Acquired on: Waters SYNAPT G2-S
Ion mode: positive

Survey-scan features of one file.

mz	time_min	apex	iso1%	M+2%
204.981	22.13	5.2e2	-	-
503.103	22.13	3.4e2	-	-
257.964	22.13	2.8e2	-	-
764.206	22.13	2.5e2	-	-
415.033	22.15	5.5e2	-	-
335.339	22.15	3.5e2	-	-
691.584	22.15	2.7e2	-	-
148.996	22.15	2.5e2	-	-
637.458	22.15	2.2e2	-	-
473.128	22.17	2.6e2	-	-
792.660	22.17	2.5e2	-	-
639.271	22.17	2.5e2	-	-
240.230	22.19	4.0e2	-	-
359.119	22.19	3.7e2	-	-
803.238	22.19	3.2e2	-	-
357.062	22.19	2.9e2	-	-
221.082	22.19	2.5e2	-	-
360.382	22.19	2.3e2	-	-
315.082	22.19	2.2e2	-	-
247.037	22.20	2.8e2	-	-
519.135	22.20	2.6e2	-	-
214.950	22.20	2.4e2	-	-
376.925	22.20	2.4e2	-	-
403.101	22.20	2.4e2	-	-
411.136	22.20	2.4e2	-	-
366.403	22.22	5.5e2	-	-
429.083	22.22	4.3e2	-	-
446.125	22.22	2.4e2	-	-
310.164	22.22	2.2e2	-	-
332.352	22.24	3.0e2	-	-
185.078	22.24	2.4e2	-	-
289.067	22.24	2.3e2	-	-
346.069	22.24	2.2e2	-	-
389.394	22.25	3.9e2	-	-
230.137	22.25	3.6e2	-	-
802.225	22.25	3.6e2	-	-
262.978	22.25	3.2e2	-	-
430.434	22.25	3.1e2	-	-
342.012	22.25	2.9e2	-	-
154.084	22.25	2.7e2	-	-
783.142	22.25	2.6e2	-	-
423.471	22.25	2.5e2	-	-
375.208	22.25	2.4e2	-	-
199.178	22.25	2.4e2	-	-
312.358	22.27	4.3e2	-	-
307.052	22.27	4.0e2	-	-
139.913	22.29	5.0e2	-	-
725.217	22.29	4.1e2	-	-
282.088	22.29	3.3e2	-	-
150.111	22.29	3.2e2	-	-
474.460	22.31	4.9e2	-	-
689.187	22.31	3.7e2	-	-
708.126	22.31	3.3e2	-	-
417.032	22.31	2.3e2	-	-
346.339	22.31	2.1e2	-	-
539.155	22.33	3.4e2	-	-
522.589	22.35	4.7e2	-	-
502.489	22.35	4.5e2	-	-
258.276	22.35	4.4e2	-	-
837.226	22.35	4.2e2	-	-
489.312	22.35	2.6e2	-	-
392.245	22.37	5.4e2	-	-
307.047	22.37	2.9e2	-	-
519.130	22.37	2.6e2	-	-
352.119	22.37	2.3e2	-	-
295.125	22.39	3.0e2	-	-
691.590	22.39	2.9e2	-	-
294.925	22.39	2.5e2	-	-
346.130	22.39	2.2e2	-	-
763.208	22.40	5.5e2	-	-
182.079	22.40	3.6e2	-	-
533.336	22.40	2.3e2	-	-
408.356	22.42	3.5e2	-	-
304.984	22.42	3.5e2	-	-
725.224	22.42	3.0e2	-	-
577.118	22.42	2.8e2	-	-
373.182	22.42	2.7e2	-	-
393.243	22.42	2.5e2	-	-
530.513	22.44	4.3e2	-	-
157.972	22.45	3.7e2	-	-
327.377	22.45	3.2e2	-	-
529.511	22.45	2.9e2	-	-
409.176	22.45	2.7e2	-	-
210.990	22.45	2.6e2	-	-
310.163	22.45	2.5e2	-	-
374.376	22.45	2.4e2	-	-
502.491	22.47	3.6e2	-	-
542.559	22.47	3.3e2	-	-
329.028	22.47	2.4e2	-	-
539.162	22.47	2.2e2	-	-
780.153	22.49	3.0e2	-	-
519.130	22.49	2.9e2	-	-
709.119	22.49	2.3e2	-	-
633.105	22.49	2.2e2	-	-
209.170	22.51	3.6e2	-	-
631.106	22.51	3.3e2	-	-
368.420	22.51	3.2e2	-	-
413.264	22.51	2.7e2	-	-
504.101	22.51	2.4e2	-	-
764.207	22.52	2.2e2	-	-
500.474	22.54	4.0e2	-	-
242.279	22.54	3.4e2	-	-
191.054	22.54	2.2e2	-	-
631.099	22.56	3.4e2	53	-
231.061	22.56	2.8e2	-	-
158.976	22.56	2.2e2	-	-
346.126	22.57	3.3e2	-	-
440.168	22.57	2.5e2	-	-
424.194	22.57	2.5e2	-	-
665.563	22.60	4.7e2	-	-
335.336	22.60	3.8e2	-	-
538.165	22.60	2.7e2	-	-
277.101	22.60	2.6e2	-	-
539.155	22.60	2.4e2	-	-
346.343	22.60	2.4e2	-	-
148.085	22.60	2.1e2	-	-
331.059	22.60	2.1e2	-	-
307.048	22.62	3.4e2	-	-
306.306	22.62	2.1e2	-	-
783.133	22.62	2.1e2	-	-
780.129	22.64	3.3e2	-	-
503.100	22.65	4.8e2	-	-
803.244	22.65	2.4e2	-	-
368.419	22.67	2.3e2	-	-
400.978	22.67	2.2e2	-	-
365.151	22.69	3.2e2	-	-
709.122	22.69	2.3e2	-	-
593.433	22.71	2.5e2	-	-
359.120	22.74	2.5e2	-	-
356.067	22.77	3.1e2	-	-
360.334	22.77	2.3e2	-	-
530.514	22.81	4.8e2	37	-
468.386	22.81	2.3e2	-	-
570.593	22.83	4.4e2	-	-
689.184	22.83	3.1e2	-	-
182.079	22.83	2.9e2	-	-
357.061	22.83	2.4e2	-	-
803.237	22.83	2.3e2	-	-
523.595	22.83	2.2e2	-	-
253.044	22.84	3.6e2	-	-
570.449	22.84	2.5e2	-	-
614.474	22.84	2.1e2	-	-
376.353	22.87	4.5e2	-	-
329.028	22.87	4.0e2	-	-
139.914	22.87	2.7e2	-	-
129.101	22.87	2.5e2	-	-
284.991	22.87	2.3e2	-	-
221.081	22.87	2.2e2	-	-
342.014	22.89	3.4e2	-	-
691.590	22.89	2.6e2	-	-
373.178	22.91	2.4e2	-	-
802.227	22.92	4.4e2	-	-
348.320	22.92	3.7e2	-	-
637.295	22.92	2.8e2	-	-
359.114	22.92	2.5e2	-	-
409.178	22.92	2.2e2	-	-
326.962	22.94	2.2e2	-	-
613.166	22.96	4.0e2	-	-
389.400	22.96	2.4e2	-	-
202.965	22.96	2.3e2	-	-
403.102	22.96	2.2e2	-	-
159.006	22.97	4.2e2	-	-
418.238	22.97	3.7e2	-	-
160.900	22.97	3.1e2	-	-
430.436	22.97	2.4e2	-	-
277.101	22.99	2.5e2	-	-
460.472	23.01	5.3e2	-	-
472.442	23.01	2.5e2	-	-
361.084	23.01	2.4e2	-	-
354.279	23.01	2.2e2	-	-
332.299	23.03	2.5e2	-	-
631.100	23.03	2.3e2	-	-
346.064	23.04	3.1e2	-	-
489.310	23.04	2.4e2	-	-
763.212	23.06	3.9e2	-	-
126.020	23.06	2.5e2	-	-
708.117	23.08	3.6e2	-	-
725.219	23.08	3.4e2	-	-
207.029	23.08	2.4e2	-	-
782.138	23.09	4.6e2	52	-
247.036	23.09	2.5e2	-	-
639.268	23.09	2.1e2	-	-
312.150	23.11	4.3e2	-	-
217.101	23.11	3.4e2	-	-
389.390	23.14	4.7e2	-	-
269.017	23.14	4.4e2	-	-
440.171	23.14	2.5e2	-	-
380.915	23.14	2.3e2	-	-
104.991	23.16	3.0e2	-	-
253.224	23.16	2.7e2	-	-
577.361	23.16	2.7e2	-	-
472.445	23.17	3.7e2	-	-
356.063	23.17	2.7e2	-	-
402.090	23.19	4.5e2	-	-
242.280	23.19	3.0e2	-	-
169.964	23.19	2.8e2	-	-
282.089	23.19	2.7e2	-	-
689.197	23.19	2.4e2	-	-
365.151	23.21	3.5e2	-	-
373.179	23.21	2.3e2	-	-
